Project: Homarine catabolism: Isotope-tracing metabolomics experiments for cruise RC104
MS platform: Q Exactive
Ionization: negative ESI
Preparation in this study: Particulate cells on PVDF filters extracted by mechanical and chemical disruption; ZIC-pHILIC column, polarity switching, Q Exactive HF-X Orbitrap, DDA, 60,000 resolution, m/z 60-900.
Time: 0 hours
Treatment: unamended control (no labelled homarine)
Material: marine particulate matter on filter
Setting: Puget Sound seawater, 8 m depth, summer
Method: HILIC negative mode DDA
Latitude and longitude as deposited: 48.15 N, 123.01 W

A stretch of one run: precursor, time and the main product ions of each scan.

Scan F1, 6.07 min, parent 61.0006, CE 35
(60.9919,100)

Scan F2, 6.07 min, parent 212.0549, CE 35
(64.9690,100);
(148.1121,59);
(63.9612,47);
(141.0005,37);
(146.0965,35);
(92.0493,27);
(136.0426,20);
(156.0115,18);
(93.0333,4);
(134.0271,3)

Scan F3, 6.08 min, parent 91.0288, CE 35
(91.0289,100);
(50.0024,26);
(74.9895,17);
(59.0126,10);
(64.0180,5);
(75.9610,3);
(59.9661,2);
(65.0132,2);
(63.0132,1);
(72.9914,1);
(54.9678,1)

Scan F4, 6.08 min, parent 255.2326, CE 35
(255.2327,100)

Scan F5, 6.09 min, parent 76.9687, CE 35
(76.9688,100);
(59.9841,4);
(59.9660,3)

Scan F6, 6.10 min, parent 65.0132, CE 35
(65.0133,100);
(56.0364,1)

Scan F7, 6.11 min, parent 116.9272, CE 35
(116.9274,100);
(99.9246,19);
(90.0085,3);
(73.0283,2);
(71.0491,1);
(80.0833,1);
(80.1019,1);
(60.9919,1)

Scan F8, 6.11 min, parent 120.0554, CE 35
(120.0556,100);
(61.9871,12);
(103.9188,3);
(65.9973,3);
(72.9367,3);
(97.0259,2);
(76.9005,2);
(52.0663,2)

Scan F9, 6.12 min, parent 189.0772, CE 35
(56.9946,100);
(147.0664,23);
(59.9841,19);
(189.0773,18);
(148.0506,13);
(82.0397,12);
(120.0555,11);
(106.0399,11);
(61.9871,9);
(65.0133,8);
(162.0658,5);
(72.9042,5);
(183.0937,4);
(103.0584,4);
(106.0561,4);
(158.8614,4);
(111.9098,4)

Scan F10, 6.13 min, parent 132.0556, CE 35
(91.0289,100);
(132.0556,90);
(67.0289,84);
(105.0447,31);
(81.0445,24);
(93.0000,20);
(65.0133,13);
(77.0132,13);
(64.0181,7);
(78.9648,6);
(115.1123,5);
(85.1215,5);
(58.0130,5);
(59.9765,4)

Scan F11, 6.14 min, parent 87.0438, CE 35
(87.0439,100);
(66.6858,5);
(69.5510,5);
(69.5375,4);
(59.6430,4);
(56.4350,4);
(54.1178,4);
(56.8234,4);
(53.3023,3)

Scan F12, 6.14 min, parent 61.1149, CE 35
(60.9919,100)

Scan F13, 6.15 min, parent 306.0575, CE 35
(61.9871,100);
(166.0534,6);
(220.9357,3);
(228.9123,3);
(68.9411,3);
(129.1133,3);
(260.2534,3);
(69.9840,3);
(289.2728,2);
(226.8952,2);
(55.0560,2);
(69.9562,2);
(101.9404,2)

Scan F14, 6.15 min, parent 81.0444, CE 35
(81.0445,100);
(65.0133,18);
(64.0180,5)

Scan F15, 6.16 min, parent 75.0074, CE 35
(75.0075,100);
(59.9660,29);
(69.7873,4);
(50.6115,3)

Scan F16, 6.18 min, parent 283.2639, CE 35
(283.2641,100);
(61.9871,1)

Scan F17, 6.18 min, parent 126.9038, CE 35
(126.9039,100);
(85.0395,1)

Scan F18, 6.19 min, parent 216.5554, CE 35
(176.0322,100);
(94.0286,63);
(144.0082,57);
(72.9103,54);
(92.0493,49);
(66.9649,45);
(67.0089,44);
(188.8793,40);
(74.9339,40);
(151.1343,38);
(94.8964,33)

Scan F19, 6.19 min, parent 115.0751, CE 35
(115.0752,100);
(73.0394,17);
(59.0126,13);
(97.9301,8);
(71.0126,7);
(71.0489,7)

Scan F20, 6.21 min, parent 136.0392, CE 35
(118.0401,100);
(136.0394,78);
(92.0494,62);
(106.0399,57);
(67.0291,54);
(64.9690,50);
(63.9612,43);
(109.0397,43);
(65.9972,42);
(88.0917,37);
(127.8340,34)

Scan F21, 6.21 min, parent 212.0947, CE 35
(64.9690,100);
(148.1122,60);
(63.9612,44);
(141.0005,40);
(146.0965,36);
(92.0493,27);
(136.0427,22);
(156.0116,19);
(134.0270,3);
(93.0334,3)

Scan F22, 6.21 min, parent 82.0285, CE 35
(82.0286,100);
(66.0085,11);
(65.9973,8);
(64.0181,7);
(66.9581,4);
(66.0166,3);
(70.0859,2);
(73.0632,2);
(67.0224,2);
(79.9210,2)

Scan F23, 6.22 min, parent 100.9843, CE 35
(74.9926,100);
(56.9946,98);
(58.0285,57);
(60.9919,56);
(61.9871,46)

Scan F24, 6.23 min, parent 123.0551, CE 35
(81.0446,100);
(123.0553,65);
(82.0285,32);
(58.0286,15);
(56.9946,15);
(64.0180,10);
(96.0442,8);
(82.0398,7);
(65.0134,7);
(75.9413,6);
(75.9820,6);
(108.1435,5)

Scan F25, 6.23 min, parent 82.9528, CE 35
(82.9529,100);
(66.9580,6)

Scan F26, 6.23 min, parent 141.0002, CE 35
(74.9925,100);
(63.9612,67);
(141.0006,65);
(93.0332,13);
(99.0551,12);
(114.0086,11);
(75.9344,11);
(75.9367,10);
(76.0413,10);
(126.8715,8)

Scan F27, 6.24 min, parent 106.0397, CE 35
(106.0399,100);
(65.0133,14);
(64.0181,11);
(59.9953,2);
(79.0289,1)

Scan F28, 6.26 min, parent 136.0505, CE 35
(136.0507,100);
(118.0399,51);
(63.9612,42);
(64.9689,37);
(94.0400,36);
(65.0132,36);
(61.9872,32);
(96.0314,30);
(109.9410,29);
(92.0494,25);
(117.8601,24);
(75.9598,22)

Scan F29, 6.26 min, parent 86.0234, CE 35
(86.0236,100);
(70.9887,10);
(56.9019,10);
(75.9947,10);
(50.9050,9)

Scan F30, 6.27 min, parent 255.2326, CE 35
(255.2327,100)

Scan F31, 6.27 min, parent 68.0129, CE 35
(68.0129,100);
(50.0024,38);
(65.9972,3);
(65.9676,1)

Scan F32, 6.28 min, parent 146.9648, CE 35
(61.9871,100)

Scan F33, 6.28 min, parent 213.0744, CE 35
(213.0780,100);
(64.9690,20);
(149.1155,12);
(63.9612,10);
(147.0998,6);
(142.0041,4);
(141.0005,3);
(93.0527,3);
(136.0428,3);
(92.0493,3);
(157.0153,2);
(137.0461,2);
(156.0116,2);
(65.9684,1);
(148.1122,1);
(66.9648,1);
(146.0966,1)

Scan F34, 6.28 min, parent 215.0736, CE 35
(215.0736,100);
(66.9648,22);
(149.1155,12);
(65.9570,11);
(147.0998,8);
(143.9997,5);
(93.0527,5);
(142.9962,4);
(144.0080,4);
(92.0494,3);
(138.0383,3);
(159.0107,3);
(158.0075,2);
(139.0417,2);
(176.0323,1);
(171.0190,1);
(136.0228,1);
(93.0332,1);
(94.0367,1);
(172.0035,1);
(63.9612,1);
(159.0180,1)

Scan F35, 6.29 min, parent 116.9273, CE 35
(116.9274,100);
(99.9245,20);
(90.0085,3);
(73.0283,2);
(71.0489,1);
(73.0692,1)

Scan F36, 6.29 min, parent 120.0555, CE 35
(120.0555,100);
(61.9871,7);
(79.0288,4);
(105.0321,2);
(65.0132,1);
(83.0206,1)

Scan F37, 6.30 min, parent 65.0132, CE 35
(65.0133,100);
(64.0055,3);
(64.9691,3);
(64.9883,1)

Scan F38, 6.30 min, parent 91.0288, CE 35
(91.0289,100);
(50.0024,27);
(74.9896,17);
(64.0181,7);
(59.0126,6);
(75.9610,4);
(59.9661,2);
(65.0133,2);
(50.9714,1)

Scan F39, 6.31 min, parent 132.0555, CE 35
(91.0289,100);
(132.0556,81);
(67.0289,66);
(105.0446,33);
(81.0445,26);
(65.0134,16);
(93.0001,11);
(77.0133,8);
(64.0181,7);
(87.0642,4);
(58.9416,4);
(62.9316,3)

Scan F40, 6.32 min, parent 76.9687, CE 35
(76.9688,100);
(59.9841,5);
(59.9660,3)
